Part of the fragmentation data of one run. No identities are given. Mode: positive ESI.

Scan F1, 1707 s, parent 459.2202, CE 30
59.0605;100 344.4426;53 62.9792;48 88.1119;47 51.1983;43 63.1082;40

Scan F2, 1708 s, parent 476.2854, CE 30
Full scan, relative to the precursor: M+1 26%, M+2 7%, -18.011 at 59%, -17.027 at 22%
88.1120;100 59.0602;48 74.0963;46 173.9011;42 104.8891;40

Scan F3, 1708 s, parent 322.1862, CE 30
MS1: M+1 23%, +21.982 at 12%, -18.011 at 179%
57.0339;100 187.8940;92 124.9199;89 130.0788;88

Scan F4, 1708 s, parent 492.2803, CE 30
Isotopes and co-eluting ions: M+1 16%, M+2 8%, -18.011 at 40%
88.1124;100 59.0605;59 97.0649;54 423.6836;51 226.0085;44

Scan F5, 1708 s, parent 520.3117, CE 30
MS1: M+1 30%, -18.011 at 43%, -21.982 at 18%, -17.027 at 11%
88.1120;100 111.9042;98 123.0813;81 85.1064;76 416.9472;72 280.7461;72 137.8257;65

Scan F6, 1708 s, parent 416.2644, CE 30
88.1119;100 50.8704;52 74.0960;47 91.1232;42 96.6368;42 151.6052;39

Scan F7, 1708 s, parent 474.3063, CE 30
88.1123;100 97.0651;60 357.4282;52 153.8433;46 74.0486;42

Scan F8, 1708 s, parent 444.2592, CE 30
88.1119;100 97.0644;49 205.1949;48 299.9059;44

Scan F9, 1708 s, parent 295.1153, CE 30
295.1162;100 277.6634;27

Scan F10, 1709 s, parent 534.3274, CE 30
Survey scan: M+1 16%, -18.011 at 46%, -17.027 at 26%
86.3686;100 57.7084;82 216.5430;81 176.1329;74 176.6001;71

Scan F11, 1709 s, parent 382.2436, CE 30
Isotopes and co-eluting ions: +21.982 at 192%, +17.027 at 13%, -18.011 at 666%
313.9588;100 305.4923;91 58.0052;89 104.5227;87 86.4473;84 142.5086;84 206.0814;83

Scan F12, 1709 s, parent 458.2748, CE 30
88.1119;100 102.1277;57 317.8319;51 104.9921;48 307.1463;47 264.9093;44 60.9761;42

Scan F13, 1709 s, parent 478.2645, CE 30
88.1118;100 59.0604;77 235.0247;72 458.5000;66 93.1153;65 75.9498;62

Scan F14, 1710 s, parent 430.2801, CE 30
88.1119;100 353.8412;57 267.2065;49 255.2672;49

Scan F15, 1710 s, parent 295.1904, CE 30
151.7118;100 82.6821;89 70.2985;83 223.6962;83 70.9668;80 68.7996;77

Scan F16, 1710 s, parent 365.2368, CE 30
59.0605;100 91.1272;87 196.8743;69 153.8981;66

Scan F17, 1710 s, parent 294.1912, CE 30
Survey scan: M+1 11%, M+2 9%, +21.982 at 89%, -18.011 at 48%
227.9743;100 104.9059;99 77.0186;95

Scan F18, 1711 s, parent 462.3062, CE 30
88.1122;100 102.1277;57 99.0440;45 169.0862;41 123.0799;38 97.0648;37 191.0234;36 180.8645;32 74.0966;32 59.0600;31 177.0801;31 256.2695;31 265.7690;30

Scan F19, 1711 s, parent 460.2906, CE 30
88.1117;100 119.0851;96 123.0805;76 74.0965;72

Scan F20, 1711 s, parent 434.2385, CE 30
74.0963;100 88.1121;77 99.0437;60 97.0647;58 123.0807;48 51.9808;44 187.8999;44 254.0100;42 209.1458;42 318.3801;39

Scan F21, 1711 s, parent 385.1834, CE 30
97.0644;100 88.1121;87 59.0605;86

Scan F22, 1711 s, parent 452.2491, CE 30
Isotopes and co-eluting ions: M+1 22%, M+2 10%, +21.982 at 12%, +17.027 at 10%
52.3470;100 99.0443;94 94.9076;87 265.2488;85 65.6403;77

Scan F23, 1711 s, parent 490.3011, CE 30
88.1121;100 97.0648;60 123.0810;34 307.0081;34 59.0604;33

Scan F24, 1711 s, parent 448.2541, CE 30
88.1121;100 97.0651;40 123.0811;35 182.9532;26 114.0030;26

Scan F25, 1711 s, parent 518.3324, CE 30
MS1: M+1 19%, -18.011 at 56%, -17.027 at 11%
88.1119;100 123.0803;68 245.4132;50 231.9669;48

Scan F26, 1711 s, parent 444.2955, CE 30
88.1121;100 71.9390;56 61.3599;48 63.5347;46

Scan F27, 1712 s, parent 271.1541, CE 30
113.0597;100

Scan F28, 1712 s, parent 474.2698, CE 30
88.1121;100 179.0716;57 160.0271;52 59.0603;51 206.9191;51

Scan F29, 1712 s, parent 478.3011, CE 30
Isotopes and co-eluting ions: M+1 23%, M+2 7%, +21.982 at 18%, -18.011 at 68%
97.0641;100 99.0440;96 267.2958;86 59.0604;85 417.8508;83 140.1230;80 65.9588;77 464.6901;76

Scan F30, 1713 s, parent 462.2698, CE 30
102.1278;100 97.0647;83 88.1121;63 59.0603;47 59.9245;43

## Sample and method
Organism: Caenorhabditis elegans
Instrument: Thermo Orbitrap ID-X Tribrid
Run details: material: whole worms (day 1 adults); medium: NGM plates with OP50, 51 mM NaCl; method: positive mode lipidomics, C18; genotype: osm-8(dr170) mutant; time: day 1 adult; chromatography: Reversed phase; Thermo Accucore Vanquish C18+ UHPLC (100 x 2.1mm, 1.5um)
Study: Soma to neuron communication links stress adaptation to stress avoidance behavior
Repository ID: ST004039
